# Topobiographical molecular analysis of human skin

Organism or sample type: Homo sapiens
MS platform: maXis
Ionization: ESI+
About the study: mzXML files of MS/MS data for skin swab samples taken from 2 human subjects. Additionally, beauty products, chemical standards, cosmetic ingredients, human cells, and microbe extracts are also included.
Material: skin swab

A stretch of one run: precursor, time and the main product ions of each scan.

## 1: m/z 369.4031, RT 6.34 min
large (above 10% of base peak):
324.3260, 325.3274, 326.3370, 345.2053
small (below 10%):
91.0524, 95.0877, 135.1157, 191.8295, 211.1614, 227.1258, 285.2815, 324.3657, 327.1974, 367.3642

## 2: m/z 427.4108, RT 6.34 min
large (above 10% of base peak):
324.3264, 325.3288
small (below 10%):
112.0763, 116.0682, 131.0789, 159.1211, 257.2419, 265.2639, 323.3208, 326.3352, 413.2935, 424.8232, 425.3326, 425.8228

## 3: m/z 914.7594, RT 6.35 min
large (above 10% of base peak):
99.0422, 213.1392, 255.2269, 296.3308, 324.3614, 336.2383, 380.2701, 424.2886, 425.2983, 468.3183, 562.5068, 606.5226, 662.4304, 884.5040

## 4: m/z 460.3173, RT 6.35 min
large (above 10% of base peak):
363.3090, 364.3116, 380.3384
small (below 10%):
107.0880, 133.0834, 135.0856, 170.2020, 177.1108, 213.2210, 294.3230, 315.1771, 365.3090, 370.1592, 373.1795

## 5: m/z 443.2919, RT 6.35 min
large (above 10% of base peak):
133.0847, 195.1249, 257.2469, 363.3088, 364.3130, 381.1631, 443.2961
small (below 10%):
124.0844, 166.0875, 193.1204, 273.1535, 326.2805, 387.3716, 441.3211

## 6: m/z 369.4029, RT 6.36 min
large (above 10% of base peak):
227.1259, 324.3251, 325.3293, 327.1993, 345.2101
small (below 10%):
106.0515, 106.0863, 107.0862, 116.1089, 165.1229, 258.1401, 324.1329, 353.2605, 367.3696

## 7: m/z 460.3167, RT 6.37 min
large (above 10% of base peak):
165.0872, 177.1113, 195.1212, 246.2287, 315.1813, 363.3113, 364.3104, 365.3249, 380.3394, 441.3208
small (below 10%):
91.0505, 151.0968, 319.2843, 336.1618

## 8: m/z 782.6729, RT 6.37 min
large (above 10% of base peak):
116.1095, 248.1865, 292.2112, 296.3320, 305.8637, 324.3622, 325.3698, 336.2330, 380.2668, 427.2445, 473.5450, 779.4946, 779.9775, 780.5056

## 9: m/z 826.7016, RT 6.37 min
large (above 10% of base peak):
117.0922, 203.1750, 248.1853, 255.9662, 293.2115, 296.3287, 297.3357, 320.2396, 324.3526, 336.2328, 384.3928, 503.8589, 556.3936, 672.4130

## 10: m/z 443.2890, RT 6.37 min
large (above 10% of base peak):
133.0881, 195.1225, 363.3118, 364.3121, 381.1751, 399.1738
small (below 10%):
97.0657, 111.1144, 177.1093, 231.2095, 294.7699, 319.2847, 413.8556, 441.7697

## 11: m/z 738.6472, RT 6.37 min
large (above 10% of base peak):
133.0942, 135.1157, 209.1209, 221.1693, 248.1870, 255.2326, 292.2133, 331.1792, 347.1864, 365.1339, 369.1680, 402.1775, 577.3578, 581.8187

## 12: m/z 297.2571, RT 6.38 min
large (above 10% of base peak):
109.1018, 141.1274, 169.1575, 183.1381, 184.1414, 239.2391, 243.2099, 251.2365, 252.2373, 257.2455, 279.2332
small (below 10%):
139.1058, 151.1468, 261.2223

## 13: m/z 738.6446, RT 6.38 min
large (above 10% of base peak):
141.1155, 177.0880, 221.1427, 248.1877, 304.1901, 310.3466, 324.3586, 340.3559, 472.4381, 551.3357, 639.3956, 715.2857, 727.4524, 735.4118

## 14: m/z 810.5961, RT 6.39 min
large (above 10% of base peak):
121.0651, 178.1094, 207.1275, 247.2195, 248.2074, 355.2305, 364.2579, 397.3518, 463.2613, 521.2505, 651.0511, 765.9458, 793.5233, 808.5244

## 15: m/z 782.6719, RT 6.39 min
large (above 10% of base peak):
128.0735, 224.1300, 248.1869, 249.1574, 305.2486, 324.3581, 335.2585, 354.1821, 429.2318, 466.1242, 487.2331, 779.5351, 780.4941, 780.6276

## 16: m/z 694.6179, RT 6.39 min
large (above 10% of base peak):
111.0725, 114.0891, 256.2414, 337.1044, 340.3573, 379.1546, 380.1442, 404.3215, 430.4189, 457.7448, 681.9637, 685.2437, 692.4457, 692.9626

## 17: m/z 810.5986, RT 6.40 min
large (above 10% of base peak):
107.0510, 134.0916, 135.0787, 146.1016, 246.1102, 247.1989, 333.1903, 375.1948, 471.2694, 489.3054, 651.3505, 653.7426, 757.8295, 793.5297

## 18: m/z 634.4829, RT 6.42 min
large (above 10% of base peak):
122.0728, 247.2036, 291.2320, 309.1862, 328.1577, 335.2542, 337.1060, 338.1062, 339.1588, 380.1634, 491.2807, 553.2960, 617.4268, 618.4318

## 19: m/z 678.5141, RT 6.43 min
large (above 10% of base peak):
121.0644, 177.1159, 247.2053, 248.2041, 265.1668, 291.2354, 335.2564, 365.1351, 423.3123, 536.3024, 661.4517, 662.4532, 663.4517, 675.4542

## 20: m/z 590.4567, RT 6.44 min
large (above 10% of base peak):
121.0650, 133.0858, 149.0964, 177.1144, 211.1381, 221.1350, 265.1631, 291.2258, 309.1921, 447.2577, 573.4006, 574.4017, 575.3994
small (below 10%):
555.3901

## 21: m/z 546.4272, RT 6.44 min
large (above 10% of base peak):
121.0644, 133.0840, 221.1399, 247.2049, 292.2391, 315.1774, 335.2576, 359.2068, 403.2320, 404.2394, 423.3082, 485.3452, 529.3721, 530.3779

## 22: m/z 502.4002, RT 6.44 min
large (above 10% of base peak):
107.0846, 121.0647, 133.0870, 135.0796, 177.1115, 265.1645, 291.2326, 292.2363, 315.1792, 317.2542, 359.2032, 442.3236, 485.3452, 486.3460

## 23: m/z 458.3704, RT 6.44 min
large (above 10% of base peak):
121.0654, 145.0967, 177.1083, 239.2345, 272.1565, 291.2296, 292.2399, 315.1810, 316.1829, 363.3105, 369.1624, 441.3213, 442.3261, 443.3263

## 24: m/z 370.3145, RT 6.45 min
large (above 10% of base peak):
121.0648, 227.1281, 228.1297, 324.3275
small (below 10%):
115.0850, 116.0682, 133.0870, 165.0897, 181.1576, 201.0381, 325.3299, 343.3262, 353.2651, 353.3180

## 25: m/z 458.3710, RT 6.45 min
large (above 10% of base peak):
121.0600, 133.0839, 165.0915, 209.1160, 247.2044, 271.1545, 291.2318, 315.1797, 316.1827, 317.1819, 335.2564, 369.1599, 441.3231, 442.3271

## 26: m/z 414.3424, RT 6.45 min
large (above 10% of base peak):
121.0670, 271.1544, 272.1568, 397.2946
small (below 10%):
133.0858, 163.0720, 165.0898, 177.1098, 183.1020, 209.1175, 227.1263, 270.1323, 291.2326, 398.2993

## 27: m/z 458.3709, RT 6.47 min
large (above 10% of base peak):
315.1806, 316.1834, 441.3203, 442.3225
small (below 10%):
121.0644, 133.0878, 165.0922, 177.1140, 209.1169, 253.1443, 271.1524, 291.2306, 335.2556, 443.3281

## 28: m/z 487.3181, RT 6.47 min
large (above 10% of base peak):
133.0872, 177.1100, 239.1496, 359.2050, 407.3375, 408.3395, 445.2237
small (below 10%):
239.1220, 291.2266, 315.1826, 328.3170, 360.2158, 401.1615, 485.3430

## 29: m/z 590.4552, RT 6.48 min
large (above 10% of base peak):
107.0859, 184.0700, 221.1275, 239.1640, 306.1732, 335.2330, 359.2098, 381.2536, 395.2778, 416.7874, 447.3281, 495.3091, 573.4007, 574.4071

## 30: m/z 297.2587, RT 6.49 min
large (above 10% of base peak):
107.0848, 121.1023, 135.1164, 137.1328, 149.1315, 151.1467, 167.1071, 167.1438, 168.1434, 233.2253, 243.2130, 257.2477, 261.2201, 279.2322

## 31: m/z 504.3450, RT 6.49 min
large (above 10% of base peak):
133.0837, 163.0771, 239.1501, 359.2056, 360.2030, 407.3359, 408.3377, 424.3617, 485.3468, 486.3479, 502.3764
small (below 10%):
257.2482, 335.2534, 425.3643

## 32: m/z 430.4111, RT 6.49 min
large (above 10% of base peak):
149.0290, 166.0900, 183.1056, 199.1259, 222.8875, 254.2101, 275.1528, 285.1371, 311.2925, 312.3014, 314.8508, 315.0837, 324.3264, 428.3085

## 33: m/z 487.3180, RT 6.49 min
large (above 10% of base peak):
133.0871, 177.1147, 202.9596, 209.1122, 221.1427, 239.1468, 359.2073, 370.2203, 401.1675, 407.3358, 408.3354, 419.1763, 445.2210
small (below 10%):
158.9631

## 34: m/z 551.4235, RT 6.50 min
large (above 10% of base peak):
102.0645, 133.0843, 222.1402, 275.1146, 385.2585, 473.3472, 542.8818, 543.3842, 543.8847, 545.3679, 548.3704, 548.4058, 549.3415, 549.8850

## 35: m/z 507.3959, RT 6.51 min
large (above 10% of base peak):
133.0860, 407.3303, 414.7600, 424.3590, 425.3640, 429.3186, 498.8561, 499.3561, 499.8576, 501.3332, 501.8315, 505.8647
small (below 10%):
111.0746, 221.1470

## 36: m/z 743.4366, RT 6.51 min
large (above 10% of base peak):
125.0962, 483.3664, 484.3702
small (below 10%):
107.0831, 227.1205, 375.2668, 379.2413, 445.2255, 463.3209, 485.3752, 555.3066, 699.4250, 729.5314, 740.4465

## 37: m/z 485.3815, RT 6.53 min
large (above 10% of base peak):
133.0855, 476.8420, 477.3447, 477.8447, 479.3192, 479.8216, 483.4070
small (below 10%):
177.1138, 392.7444, 395.2237, 468.3188, 480.3236, 482.4008, 483.8442

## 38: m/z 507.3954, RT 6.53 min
large (above 10% of base peak):
111.0851, 133.0851, 323.2457, 414.7600, 415.2630, 429.3188, 485.8141, 490.3172, 497.3451, 498.8573, 499.3586, 501.3312, 501.8394, 505.8616

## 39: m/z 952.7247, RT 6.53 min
large (above 10% of base peak):
133.0850, 215.1408, 240.1550, 371.2884, 485.1055, 487.3018, 499.3237, 553.3073, 575.2742, 651.4203, 655.3395, 698.9626, 936.6403, 949.6913

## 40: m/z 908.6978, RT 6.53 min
large (above 10% of base peak):
133.0861, 145.1039, 177.1087, 184.0916, 221.1379, 273.2105, 361.2361, 449.2516, 487.3106, 891.6276, 892.6193, 902.3314, 906.5436, 906.6305

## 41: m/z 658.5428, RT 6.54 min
large (above 10% of base peak):
133.0883, 160.1208, 177.1137, 232.1202, 265.1659, 321.1152, 353.2173, 419.1749, 441.2849, 453.2977, 571.3256, 641.4799, 655.9962, 656.4873

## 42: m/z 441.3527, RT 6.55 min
large (above 10% of base peak):
177.1108, 340.2100, 351.2000, 424.3000, 432.8158, 433.3174, 433.8196, 435.2943, 435.7959
small (below 10%):
254.1470, 257.2471, 331.1697, 333.1848, 348.7227

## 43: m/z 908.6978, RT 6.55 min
large (above 10% of base peak):
117.0922, 125.1008, 175.1313, 339.2784, 349.2566, 473.3550, 474.3412, 569.2621, 575.2808, 705.4060, 725.2983, 891.6102, 892.6320, 906.6606

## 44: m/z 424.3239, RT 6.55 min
large (above 10% of base peak):
105.0331, 133.0851, 163.0738, 188.1052, 221.1362, 340.2113, 407.3364, 408.3413, 413.2814, 413.7856, 414.2889, 417.8136, 421.7896, 422.2929

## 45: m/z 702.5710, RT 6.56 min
large (above 10% of base peak):
161.1212, 235.1257, 260.8367, 315.3344, 365.1376, 447.3911, 496.3140, 533.7711, 586.7783, 608.3365, 685.5095, 686.5130, 687.5088, 699.4200

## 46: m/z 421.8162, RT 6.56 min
large (above 10% of base peak):
133.0869, 163.0762, 199.1267, 232.1264, 239.1492, 329.6893, 407.3368, 410.8078, 411.3029, 413.2810, 413.7826, 414.2816, 419.2783, 420.2787

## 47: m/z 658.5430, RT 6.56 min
large (above 10% of base peak):
111.0474, 113.0593, 177.1127, 221.1387, 227.0385, 243.1543, 459.2894, 500.3964, 561.3915, 595.3870, 641.4835, 642.4921, 656.5005, 656.9134

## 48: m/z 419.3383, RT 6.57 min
large (above 10% of base peak):
133.0851, 163.0731, 254.1310, 318.2010, 329.1896, 329.6881, 400.3018, 402.2881, 410.8027, 411.3031, 411.7979, 412.3020, 413.2812, 413.7817

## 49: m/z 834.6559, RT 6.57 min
large (above 10% of base peak):
111.1144, 131.0880, 133.0897, 219.1163, 272.1633, 309.2738, 310.0750, 382.1976, 745.8311, 817.5865, 818.5903, 819.5896, 831.4008, 832.4792

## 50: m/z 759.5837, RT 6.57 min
large (above 10% of base peak):
133.0850, 177.1115, 213.2213, 221.1426, 257.2452, 265.1643, 301.2738, 309.1964, 328.0930, 353.2145, 441.2676, 539.4133, 591.3609, 757.4629

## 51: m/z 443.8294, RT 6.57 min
large (above 10% of base peak):
133.0856, 241.8062, 341.7122, 351.2003, 387.7054, 413.7384, 425.2947, 433.3191, 433.8177, 435.2937, 435.7892, 441.3230, 441.8282, 442.3185

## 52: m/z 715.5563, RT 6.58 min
large (above 10% of base peak):
117.0900, 133.0853, 169.1946, 175.0986, 177.1106, 213.2227, 214.2247, 221.1389, 257.2472, 258.2505, 265.1648, 301.2747, 309.1910, 547.3369

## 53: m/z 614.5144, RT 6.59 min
large (above 10% of base peak):
142.9366, 173.1508, 177.1137, 211.1440, 233.0693, 277.1001, 376.2429, 499.3690, 533.3428, 597.4581, 598.4560, 599.4667, 604.3904, 612.4663

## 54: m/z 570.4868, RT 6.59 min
large (above 10% of base peak):
133.0853, 177.1128, 271.2634, 286.1670, 309.1878, 315.2888, 327.1999, 371.2261, 372.2238, 472.2781, 489.3077, 553.4304, 554.4368
small (below 10%):
127.1561

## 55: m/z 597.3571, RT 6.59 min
large (above 10% of base peak):
517.3701, 518.3779
small (below 10%):
103.0510, 155.0966, 177.1102, 243.1560, 257.2487, 367.2845, 513.4077, 519.3746, 583.4404, 593.7386, 595.3516, 595.3895

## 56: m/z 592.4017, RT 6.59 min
large (above 10% of base peak):
495.3875, 496.3965, 512.4165, 513.4150
small (below 10%):
156.9890, 159.1211, 177.1104, 221.1500, 327.2041, 407.2945, 497.3932, 514.4193, 517.3683, 592.3978

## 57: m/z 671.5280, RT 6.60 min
large (above 10% of base peak):
117.0913, 131.0701, 133.0855, 167.1833, 177.1129, 213.2220, 219.1234, 221.1380, 257.2486, 265.1667, 301.2725, 309.1913, 353.2126, 503.3058

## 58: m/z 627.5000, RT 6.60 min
large (above 10% of base peak):
133.0855, 161.1135, 177.1118, 213.2196, 221.1388, 257.2475, 258.2502, 265.1627, 283.1752, 301.2742, 302.2787, 353.2190, 415.2551, 459.2806

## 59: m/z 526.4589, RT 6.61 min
large (above 10% of base peak):
117.0907, 123.0809, 133.0860, 177.1117, 221.1390, 243.1497, 315.2835, 316.2880, 327.2015, 421.3511, 507.3629, 509.4048, 510.4063, 524.4038

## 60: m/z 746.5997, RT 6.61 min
large (above 10% of base peak):
121.1016, 204.1651, 221.1364, 238.1349, 315.2891, 337.1064, 415.2519, 483.3761, 576.3452, 649.4445, 650.4551, 729.5291, 730.5388, 744.5494

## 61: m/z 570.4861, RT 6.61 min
large (above 10% of base peak):
133.0865, 177.1077, 199.1258, 212.1331, 221.1386, 271.2620, 315.2846, 371.2252, 372.2327, 447.7568, 538.8330, 553.4324, 554.4364, 555.4417

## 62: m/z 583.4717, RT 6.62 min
large (above 10% of base peak):
117.0901, 133.0860, 161.1148, 169.1962, 177.1126, 213.2208, 221.1382, 257.2485, 258.2447, 265.1627, 301.2731, 309.1907, 415.2551, 539.4143

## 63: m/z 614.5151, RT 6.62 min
large (above 10% of base peak):
173.1515, 177.1101, 227.2380, 265.1603, 327.2008, 415.2523, 597.4567, 598.4567
small (below 10%):
111.1164, 221.1354, 231.2214, 315.2899, 399.3672, 416.2568

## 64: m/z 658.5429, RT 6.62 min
large (above 10% of base peak):
133.0857, 134.0868, 221.1366, 227.1281, 453.3398, 459.2801, 543.3910, 561.3975, 562.4023, 641.4804, 642.4855
small (below 10%):
265.0966, 272.1630, 415.2495

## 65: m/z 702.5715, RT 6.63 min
large (above 10% of base peak):
587.4141, 605.4240, 606.4260, 685.5067
small (below 10%):
117.0921, 133.0848, 177.1123, 183.2072, 221.1407, 365.1361, 503.3018, 607.4277, 700.5234, 701.0216

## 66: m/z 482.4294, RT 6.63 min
large (above 10% of base peak):
133.0855, 177.1111, 183.2158, 199.1254, 221.1345, 239.1486, 271.2703, 283.1735, 284.1739, 310.3106, 463.3706, 465.3776, 466.3832, 467.3832

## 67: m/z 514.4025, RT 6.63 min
large (above 10% of base peak):
495.3887, 496.3933, 512.4153
small (below 10%):
133.0846, 177.1113, 257.2454, 327.1989, 417.2391, 497.3954, 505.8655, 506.3631, 506.8673, 508.3416, 508.8452

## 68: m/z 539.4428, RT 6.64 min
large (above 10% of base peak):
117.0905, 133.0865, 169.1952, 177.1117, 210.1167, 213.2216, 221.1378, 257.2481, 258.2510, 265.1649, 283.1721, 301.2723, 371.2284, 428.2630

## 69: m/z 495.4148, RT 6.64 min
large (above 10% of base peak):
133.0849, 166.0890, 177.1123, 188.1016, 210.1153, 213.2201, 221.1389, 257.2478, 258.2502, 327.2001, 384.2377, 395.2261, 483.8449, 486.3311

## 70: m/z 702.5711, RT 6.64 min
large (above 10% of base peak):
133.0841, 503.3008, 587.4082, 605.4246, 606.4260, 685.5117, 686.5105
small (below 10%):
315.2857, 338.1089, 365.1328, 607.4218, 608.4312, 645.4067, 667.4801

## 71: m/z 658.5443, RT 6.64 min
large (above 10% of base peak):
160.1333, 177.1100, 221.1393, 272.2779, 281.0342, 459.2790, 460.2976, 561.3961, 641.4825, 642.4841, 643.4960, 656.4938, 656.9886
small (below 10%):
149.1382

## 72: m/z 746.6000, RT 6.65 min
large (above 10% of base peak):
649.4487, 650.4540, 729.5388
small (below 10%):
133.0864, 177.1140, 186.1202, 283.2634, 315.2848, 631.4357, 644.5084, 651.4545, 665.4256, 671.4999, 730.5331

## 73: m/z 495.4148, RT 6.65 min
large (above 10% of base peak):
117.0910, 133.0859, 134.0905, 169.1944, 177.1125, 178.1134, 213.2200, 221.1372, 257.2474, 301.2728, 309.1886, 327.2010, 395.2285
small (below 10%):
345.2443

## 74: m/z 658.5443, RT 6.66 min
large (above 10% of base peak):
117.0943, 133.0869, 177.1113, 183.2078, 221.1387, 271.2613, 283.1647, 309.1901, 315.2910, 341.2681, 459.2830, 641.4861, 642.4885, 656.4938

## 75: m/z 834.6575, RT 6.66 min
large (above 10% of base peak):
133.0860, 733.5427, 734.5362, 737.5001, 738.5005, 739.5142, 817.5859, 818.5972
small (below 10%):
283.2563, 441.2618, 499.3169, 719.4919, 760.5461, 819.5864

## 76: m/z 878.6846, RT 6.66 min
large (above 10% of base peak):
121.0666, 125.0607, 177.1090, 206.1300, 285.2058, 414.2007, 481.7526, 603.3594, 779.5520, 781.5289, 782.5342, 783.5343, 861.6122, 862.6219

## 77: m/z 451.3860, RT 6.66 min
large (above 10% of base peak):
133.0848, 177.1135, 221.1385, 257.2467, 271.2600, 283.1750, 301.2745, 351.2020, 362.2191, 407.3391, 440.3241, 440.8233, 442.3032, 442.8055

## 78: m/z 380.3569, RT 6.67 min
large (above 10% of base peak):
133.0863, 151.0969, 177.1125, 195.1227, 363.3098, 364.3137
small (below 10%):
117.0921, 134.0906, 169.1951, 196.1274, 213.2200, 257.2474, 319.2801, 365.3164

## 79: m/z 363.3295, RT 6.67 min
large (above 10% of base peak):
127.1491, 133.0865, 134.0902, 164.0807, 169.1954, 177.1119, 195.1224, 196.1261, 213.2198
small (below 10%):
107.0699, 151.0983, 170.1963, 214.2215, 257.2495

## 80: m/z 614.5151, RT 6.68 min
large (above 10% of base peak):
133.0855, 177.1117, 183.2062, 221.1389, 265.1711, 271.2607, 315.2880, 415.2534, 416.2521, 597.4578, 598.4603, 599.4507, 612.9680
small (below 10%):
309.1957

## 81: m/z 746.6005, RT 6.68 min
large (above 10% of base peak):
133.0850, 177.1105, 183.2101, 221.1379, 313.1597, 315.2937, 341.2637, 353.2114, 397.2337, 547.3348, 649.4431, 650.4615, 729.5372, 730.5356

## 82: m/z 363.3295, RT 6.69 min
large (above 10% of base peak):
133.0854, 151.0996, 163.0741, 169.1967, 177.1117, 195.1216, 196.1263
small (below 10%):
106.0391, 134.0880, 178.1119, 257.2478, 258.2485, 301.2737, 361.3636

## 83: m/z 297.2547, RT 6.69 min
large (above 10% of base peak):
117.0878, 137.0977, 153.1279, 175.0446, 197.1500, 211.1034, 226.9574, 233.2227, 239.2356, 240.2534, 257.2451, 258.2545, 261.2091, 275.2595

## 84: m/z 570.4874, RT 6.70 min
large (above 10% of base peak):
133.0859, 177.1131, 221.1359, 265.1648, 271.2652, 297.2406, 353.2204, 371.2298, 372.2329, 553.4300, 554.4343, 568.4494
small (below 10%):
184.2129, 315.2850

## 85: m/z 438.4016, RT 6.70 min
large (above 10% of base peak):
133.0844, 239.1491, 421.3525, 422.3558
small (below 10%):
121.0359, 177.1111, 183.2096, 195.1230, 221.1439, 240.1536, 271.2790, 315.2890, 355.2783, 423.3672

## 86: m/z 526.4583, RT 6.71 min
large (above 10% of base peak):
133.0860, 177.1129, 183.2091, 221.1382, 327.2025, 509.4038, 510.4068
small (below 10%):
173.1584, 243.1476, 265.1624, 283.1750, 315.2910, 328.2017, 511.4099

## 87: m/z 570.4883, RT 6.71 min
large (above 10% of base peak):
133.0846, 177.1119, 221.1374, 283.1835, 315.2903, 371.2274, 372.2318, 553.4281, 554.4354, 555.4352, 568.9420
small (below 10%):
183.2113, 283.2664, 309.1883

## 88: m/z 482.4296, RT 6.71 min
large (above 10% of base peak):
133.0866, 177.1120, 283.1742, 465.3784, 466.3837
small (below 10%):
239.1475, 265.1657, 271.2622, 284.1796, 315.2905, 399.3106, 421.3576, 463.3634, 467.3854

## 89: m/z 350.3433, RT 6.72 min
large (above 10% of base peak):
133.0854, 151.0957, 152.0938, 333.2976, 334.3008
small (below 10%):
105.0668, 140.9689, 174.9920, 183.2113, 184.2155, 219.0689, 335.3126, 341.1519

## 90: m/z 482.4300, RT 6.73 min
large (above 10% of base peak):
133.0849, 177.1119, 283.1753, 284.1786, 465.3783, 466.3802
small (below 10%):
183.2114, 199.1286, 221.1369, 265.1670, 272.2615, 315.2879, 399.3073, 467.3830

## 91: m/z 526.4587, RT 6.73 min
large (above 10% of base peak):
133.0863, 327.2003, 509.4054, 510.4072
small (below 10%):
177.1082, 221.1386, 227.2330, 271.2612, 309.1931, 315.2877, 328.2038, 329.2146, 421.3465, 511.4162
